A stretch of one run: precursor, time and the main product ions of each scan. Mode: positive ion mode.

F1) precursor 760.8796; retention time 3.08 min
342.127 100
413.166 69
240.133 41
541.298 38
360.138 36
169.096 33
241.079 29
612.331 26
444.246 26
259.091 19
545.801 16
431.173 16
129.102 15
141.101 15

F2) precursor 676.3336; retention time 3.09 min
110.071 100
231.094 94
129.102 87
213.086 81
313.185 69
258.146 60
241.080 53
203.101 52
343.128 51
332.147 47
115.088 46
342.133 45
185.095 44
296.121 43

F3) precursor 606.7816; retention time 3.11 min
173.128 100
110.071 58
129.099 43
368.119 36
201.123 28
102.057 22
248.130 22
358.163 21
215.138 21
249.095 21
183.112 20
148.063 19
345.140 19
230.075 18

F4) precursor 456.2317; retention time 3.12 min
156.076 100
159.075 38
110.071 37
287.134 36
227.113 34
187.071 30
216.098 24
136.074 20
129.102 17
158.091 14
397.214 13
187.139 11
186.086 10
141.067 10

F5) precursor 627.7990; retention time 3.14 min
129.100 100
110.071 91
422.217 63
136.076 51
266.123 50
249.094 47
155.091 43
186.087 42
175.118 41
553.255 39
589.336 39
199.104 32
161.076 30
390.240 30

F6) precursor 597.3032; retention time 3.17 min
129.101 100
174.057 83
303.099 79
582.797 64
319.173 49
582.302 44
201.124 33
304.104 32
146.064 31
110.071 31
573.785 29
199.107 26
167.118 26
175.119 26

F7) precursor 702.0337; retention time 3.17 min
216.097 100
198.086 98
129.101 89
591.308 66
456.238 50
438.234 45
229.117 44
702.036 43
240.134 42
171.077 41
258.146 41
188.102 40
129.066 40
217.082 38

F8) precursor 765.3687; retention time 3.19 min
765.367 100
110.071 97
337.197 66
365.192 54
209.102 54
651.800 48
181.108 41
436.230 39
408.235 33
175.117 32
652.304 26
488.281 24
238.130 24
338.199 20

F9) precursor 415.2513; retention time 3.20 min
133.085 100
177.110 45
110.071 39
169.130 38
129.101 35
136.075 30
199.113 29
147.110 26
158.091 24
103.054 21
120.079 20
159.092 20
211.183 19
169.096 19

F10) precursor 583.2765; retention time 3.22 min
136.074 100
175.119 66
102.052 59
258.104 52
558.013 41
155.080 39
129.101 39
110.069 38
488.277 37
129.066 37
393.177 34
227.099 33
201.123 33
240.131 33

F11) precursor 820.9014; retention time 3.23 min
342.128 100
413.164 64
360.139 35
472.274 34
640.364 31
431.174 27
241.082 22
213.086 21
259.091 21
343.132 20
605.816 20
606.321 17
141.101 17
414.166 16

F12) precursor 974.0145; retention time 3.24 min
413.166 100
342.127 69
431.173 53
240.132 46
974.012 44
638.864 28
259.090 27
169.095 25
311.165 23
360.140 23
479.258 19
408.218 19
759.428 18
758.427 17

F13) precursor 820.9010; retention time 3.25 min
342.128 100
413.164 64
472.271 56
169.100 43
360.139 42
298.137 35
605.815 34
213.083 33
332.142 31
242.150 30
640.360 29
302.131 26
146.093 25
341.188 24

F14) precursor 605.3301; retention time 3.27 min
156.076 100
129.101 52
227.112 41
216.096 23
183.148 22
258.109 17
110.069 17
209.102 16
173.128 15
287.135 15
485.273 14
605.332 13
326.179 13
211.148 12

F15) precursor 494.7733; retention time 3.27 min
173.126 100
253.164 33
198.087 32
120.078 30
110.071 26
174.129 22
485.280 20
201.123 18
141.063 18
242.148 16
131.081 16
460.247 15
145.061 15
129.102 14

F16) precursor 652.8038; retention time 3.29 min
129.101 100
226.118 37
652.799 29
344.125 26
213.086 23
147.112 21
276.155 19
258.144 16
544.199 16
240.133 14
389.235 14
244.128 13
345.133 13
373.167 9

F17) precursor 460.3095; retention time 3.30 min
129.100 100
136.074 70
133.086 57
120.079 45
110.071 43
130.049 36
173.093 35
185.090 31
201.123 31
157.059 30
115.088 29
147.112 29
349.194 28
158.088 26

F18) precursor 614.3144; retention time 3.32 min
242.149 100
131.117 87
556.342 64
339.201 37
329.181 35
183.148 35
225.122 33
218.149 28
346.207 28
208.095 26
155.081 22
557.345 22
313.186 21
172.107 21

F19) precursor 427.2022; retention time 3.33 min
175.117 100
120.082 98
146.061 67
235.106 55
104.053 46
129.104 37
110.071 32
227.116 31
174.057 30
401.224 29
216.134 27
223.164 26
427.202 26
102.056 25

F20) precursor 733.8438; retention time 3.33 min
316.112 100
387.149 43
227.066 37
245.076 26
288.117 20
317.116 12
349.208 11
388.152 10
258.107 10
286.102 9
199.071 8
274.101 8
129.100 8
217.082 7

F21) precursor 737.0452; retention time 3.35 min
316.112 100
387.150 67
227.066 53
245.076 33
288.118 26
187.069 22
349.206 20
317.118 19
388.153 16
258.106 14
248.159 13
286.106 13
110.071 12
159.077 10

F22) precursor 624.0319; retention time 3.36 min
622.029 100
540.005 11
477.988 4
558.015 3
475.992 3
455.985 3
393.970 3
413.975 2

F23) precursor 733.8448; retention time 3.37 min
316.113 100
387.149 52
227.065 44
245.076 26
288.118 25
349.206 19
317.117 15
388.151 11
286.103 9
248.159 9
217.080 8
147.112 8
304.112 7
486.218 7

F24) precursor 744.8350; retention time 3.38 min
744.835 100
248.159 75
316.113 71
387.148 50
245.075 49
349.203 48
227.064 45
388.151 42
130.049 40
147.111 40
129.101 35
110.070 34
462.281 30
268.167 27

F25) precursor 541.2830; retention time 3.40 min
156.076 100
227.112 71
187.070 63
286.139 62
287.136 54
171.111 50
143.117 42
258.107 36
110.070 35
129.101 34
216.097 32
159.076 25
120.080 21
226.154 20

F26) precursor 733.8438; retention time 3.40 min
316.113 100
387.148 68
227.065 57
245.075 40
288.117 25
349.207 23
388.151 22
129.102 17
248.160 16
502.176 16
187.070 15
317.116 12
243.132 12
357.178 11

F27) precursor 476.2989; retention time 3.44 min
133.084 100
177.109 49
129.099 36
120.078 25
110.069 15
158.088 14
136.075 13
175.114 11
201.120 10
459.272 10
221.138 8
466.266 8
173.127 8
352.187 8

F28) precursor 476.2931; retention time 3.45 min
133.081 100
177.107 57
129.098 31
110.068 22
459.270 22
120.077 18
175.114 17
159.088 15
136.071 13
141.098 11
187.104 11
221.132 10
214.082 9
243.132 9

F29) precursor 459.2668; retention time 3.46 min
133.082 100
129.099 72
177.108 47
136.072 46
175.113 37
187.102 33
235.139 30
183.106 29
227.100 28
201.116 27
217.073 25
214.111 23
226.113 23
110.069 22

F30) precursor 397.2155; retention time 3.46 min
120.077 100
248.153 95
207.108 64
129.098 52
147.108 48
181.091 45
349.198 42
130.083 38
171.107 37
199.103 31
173.124 29
230.141 25
201.118 24
185.088 23

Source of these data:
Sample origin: Homo sapiens
Instrument: maXis
Sample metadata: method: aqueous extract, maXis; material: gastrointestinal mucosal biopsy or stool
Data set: Human dataset
